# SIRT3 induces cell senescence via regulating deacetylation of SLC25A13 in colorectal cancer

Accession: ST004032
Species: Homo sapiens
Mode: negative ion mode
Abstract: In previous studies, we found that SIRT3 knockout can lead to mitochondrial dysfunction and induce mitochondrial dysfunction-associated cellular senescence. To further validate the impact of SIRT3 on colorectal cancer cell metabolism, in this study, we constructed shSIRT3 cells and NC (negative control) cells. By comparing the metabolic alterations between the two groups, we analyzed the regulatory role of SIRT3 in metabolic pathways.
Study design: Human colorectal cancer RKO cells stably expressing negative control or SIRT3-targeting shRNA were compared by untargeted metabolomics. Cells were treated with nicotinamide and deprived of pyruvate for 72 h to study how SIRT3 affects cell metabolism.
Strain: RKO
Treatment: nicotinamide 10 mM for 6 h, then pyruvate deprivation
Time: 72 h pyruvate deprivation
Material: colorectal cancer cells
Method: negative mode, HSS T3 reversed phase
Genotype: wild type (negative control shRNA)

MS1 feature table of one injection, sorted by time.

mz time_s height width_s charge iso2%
367.0357 500 4.3e5 4 - -
322.1243 500 3.8e5 4 - -
180.0398 500 3.8e5 30 - -
241.1181 500 3.7e5 4 - -
392.1188 500 3.2e5 4 - -
206.0479 500 3.0e5 4 - -
333.0749 500 1.9e5 4 - -
237.0613 500 1.9e5 52 - -
167.0445 500 1.7e5 81 - -
478.2921 501 7.2e5 17 - -
179.0366 501 7.0e5 4 - -
297.0650 501 6.5e5 3 - -
381.2129 501 5.4e5 5 - -
336.1190 501 5.4e5 7 - -
353.0469 501 5.2e5 6 - -
503.2344 501 4.4e5 4 - -
358.1972 501 3.9e5 4 - -
293.1497 501 3.8e5 5 - -
166.0856 501 2.9e5 4 - -
286.1761 501 2.8e5 4 - -
476.1689 501 2.1e5 6 - -
245.0590 502 1.5e6 4 - -
333.0902 502 9.0e5 3 - -
318.1445 502 8.4e5 4 - -
337.0878 502 5.5e5 3 - -
263.1391 502 3.9e5 7 - -
99.0433 502 3.7e5 5 - -
210.0757 502 2.4e5 6 - -
102.9549 502 2.1e5 130 - -
243.1702 503 1.9e6 7 1 -
227.1024 503 1.1e6 4 - -
344.1813 503 9.0e5 5 - -
101.0589 503 4.9e5 5 - -
167.0306 503 3.3e5 4 - -
180.0320 503 2.7e5 5 - -
275.0697 503 2.1e5 5 - -
204.0400 504 1.9e6 5 - -
318.1083 504 1.3e6 5 - -
160.0499 504 7.3e5 4 - -
369.0512 504 6.1e5 5 - -
103.0382 504 4.3e5 79 - -
307.0924 504 3.3e5 4 - -
775.2249 504 3.1e5 3 - -
659.2507 504 2.9e5 4 - -
786.1523 504 2.9e5 13 - -
115.0130 504 2.5e5 86 - -
83.0484 504 1.6e5 4 - -
342.1656 505 1.5e6 6 1 -
144.0648 505 9.0e5 85 - -
319.0957 505 6.0e5 5 - -
406.1619 505 4.7e5 6 - -
462.1536 505 3.8e5 6 - -
376.1511 505 2.5e5 6 - -
326.2073 505 2.1e5 7 - -
201.0754 506 3.3e5 26 - -
149.0336 506 1.7e5 8 - -
340.1169 507 1.9e6 5 - -
277.1215 507 1.8e6 5 - -
249.0369 507 1.1e6 4 - -
163.0383 507 8.8e5 5 - -
135.0433 507 8.4e5 5 - -
192.0320 507 7.8e5 5 - -
305.9143 507 6.8e5 4 - -
372.2125 507 3.9e5 5 - -
119.0484 507 2.4e5 4 - -
134.8632 507 2.3e5 13 - -
335.1461 507 2.3e5 4 - -
501.1641 507 2.2e5 4 - -
411.1060 508 2.1e6 4 - -
215.0811 508 1.9e6 4 - -
271.1653 508 9.9e5 4 - -
785.1501 508 9.4e5 13 - -
222.0757 508 7.8e5 4 - -
404.1482 508 6.6e5 5 - -
313.0980 508 6.1e5 5 - -
413.1027 508 6.1e5 3 - -
160.8402 508 6.0e5 11 - -
217.0137 508 4.0e5 3 - -
78.9170 508 2.7e5 287 - -
199.0709 508 2.5e5 6 - -
285.0538 508 2.0e5 6 - -
165.0209 509 7.8e5 5 - -
517.1769 509 5.4e5 4 - -
252.0866 509 4.8e5 5 - -
273.8915 509 3.4e5 4 - -
545.1903 509 2.1e5 4 - -
101.0225 510 2.1e6 18 - -
169.0488 510 1.7e5 32 - -
447.1900 511 8.4e5 4 - -
402.1324 511 5.5e5 3 - -
116.0698 511 5.1e5 5 - -
316.1500 511 4.7e5 5 - -
437.0849 511 4.5e5 6 - -
306.0372 511 3.0e5 4 - -
460.1743 511 2.1e5 4 - -
258.0406 512 1.8e6 4 - -
350.8945 512 1.6e6 3 - -
352.8915 512 1.4e6 3 - -
287.1237 512 1.4e6 4 - -
381.1144 512 1.2e6 3 - -
